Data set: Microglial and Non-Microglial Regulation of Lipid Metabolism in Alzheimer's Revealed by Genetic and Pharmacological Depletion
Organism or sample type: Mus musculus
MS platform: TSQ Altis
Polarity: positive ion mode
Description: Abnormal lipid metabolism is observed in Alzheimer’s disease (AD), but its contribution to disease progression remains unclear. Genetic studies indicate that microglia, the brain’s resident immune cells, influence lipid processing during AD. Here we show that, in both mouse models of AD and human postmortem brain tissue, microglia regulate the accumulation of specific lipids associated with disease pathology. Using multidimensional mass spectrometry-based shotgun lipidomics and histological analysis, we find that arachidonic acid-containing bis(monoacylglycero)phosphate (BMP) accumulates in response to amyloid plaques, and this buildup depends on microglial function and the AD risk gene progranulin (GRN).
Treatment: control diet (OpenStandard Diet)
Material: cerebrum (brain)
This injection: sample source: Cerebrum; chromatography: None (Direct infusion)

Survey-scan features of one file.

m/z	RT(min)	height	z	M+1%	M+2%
237.1	0.04	5.8e4	-	-	-
207.1	0.08	2.5e5	-	-	-
438.1	0.08	3.0e4	-	-	-
265.4	0.08	2.3e4	-	-	-
592.1	0.08	2.2e4	-	-	-
204.1	0.09	2.6e4	-	-	-
499.8	0.09	1.8e4	-	-	-
392.4	0.09	1.2e4	-	-	-
351.1	0.11	1.0e5	-	-	-
240.0	0.11	2.6e4	-	-	-
343.2	0.12	8.9e4	-	-	-
559.5	0.12	3.5e4	-	-	-
590.9	0.12	3.4e4	-	-	-
577.8	0.12	2.2e4	-	-	-
340.1	0.12	2.1e4	-	-	-
547.1	0.12	2.0e4	-	-	-
483.9	0.12	1.8e4	-	-	-
342.0	0.12	1.7e4	-	-	-
540.8	0.12	1.4e4	-	-	-
423.3	0.13	3.6e4	-	-	-
506.7	0.13	1.9e4	-	-	-
470.3	0.13	1.1e4	-	-	-
203.1	0.15	2.5e4	-	-	-
438.7	0.15	1.4e4	-	-	-
412.1	0.16	2.1e4	-	-	-
398.8	0.16	1.9e4	-	-	-
511.5	0.16	1.7e4	-	-	-
586.5	0.16	1.4e4	-	-	-
584.6	0.16	1.3e4	-	-	-
564.4	0.16	1.0e4	-	-	-
260.3	0.16	4.6e3	-	-	-
490.0	0.17	1.9e4	-	-	-
256.7	0.17	1.3e4	-	-	-
480.8	0.17	1.2e4	-	-	-
439.8	0.20	1.3e4	-	-	-
415.2	0.21	4.7e4	-	-	-
512.2	0.21	3.0e4	-	-	-
536.4	0.21	2.4e4	-	-	-
529.3	0.21	2.0e4	-	-	-
558.4	0.21	2.0e4	-	-	-
599.6	0.21	1.8e4	-	-	-
598.5	0.21	1.8e4	-	-	-
590.5	0.21	1.7e4	-	-	-
524.9	0.21	1.5e4	-	-	-
385.5	0.21	1.3e4	-	-	-
523.8	0.21	1.3e4	-	-	-
566.5	0.21	9.9e3	-	-	-
495.7	0.21	8.7e3	-	-	-
393.2	0.23	2.3e5	1	23	-
200.3	0.23	1.4e5	-	-	-
391.1	0.23	5.2e4	-	-	-
242.3	0.23	4.3e4	-	-	-
389.3	0.23	4.3e4	-	-	-
416.5	0.23	3.5e4	1	41	-
399.7	0.23	3.2e4	-	-	-
376.2	0.23	2.5e4	-	-	-
398.2	0.23	2.3e4	-	-	-
391.6	0.23	2.1e4	-	-	-
418.3	0.23	2.1e4	-	-	-
426.8	0.23	2.0e4	-	-	-
374.2	0.23	1.9e4	-	-	-
577.2	0.23	1.8e4	-	-	-
314.1	0.23	1.8e4	-	-	-
444.5	0.23	1.7e4	-	-	-
597.0	0.23	1.6e4	-	-	-
562.8	0.23	1.3e4	-	-	-
487.9	0.23	1.0e4	-	-	-
218.1	0.24	2.8e4	-	-	-
294.0	0.24	2.6e4	-	-	-
451.2	0.24	2.3e4	-	-	-
556.4	0.24	1.6e4	-	-	-
499.0	0.24	1.3e4	-	-	-
378.6	0.24	1.0e4	-	-	-
440.3	0.24	8.7e3	-	-	-
317.9	0.25	9.6e3	-	-	-
315.1	0.27	3.3e4	-	-	-
423.7	0.27	1.4e4	-	-	-
514.1	0.27	1.4e4	-	-	-
342.2	0.27	1.2e4	-	-	-
340.4	0.27	1.1e4	-	-	-
243.0	0.28	6.9e4	-	-	-
237.1	0.28	3.7e4	-	-	-
429.3	0.28	3.6e4	-	-	-
244.1	0.28	2.9e4	-	-	-
259.1	0.28	2.9e4	-	-	-
276.2	0.28	2.5e4	-	-	-
425.3	0.28	2.2e4	-	-	-
396.6	0.28	1.9e4	-	-	-
258.3	0.28	1.8e4	-	-	-
437.2	0.29	8.9e4	-	-	-
436.4	0.29	4.0e4	-	-	-
435.4	0.29	3.7e4	-	-	-
447.4	0.29	3.3e4	-	-	-
286.0	0.29	2.7e4	-	-	-
540.9	0.29	2.5e4	-	-	-
525.3	0.29	2.4e4	1	55	-
300.3	0.29	2.1e4	-	-	-
583.3	0.29	2.0e4	-	-	-
503.5	0.29	2.0e4	-	-	-
571.3	0.29	1.9e4	-	-	-
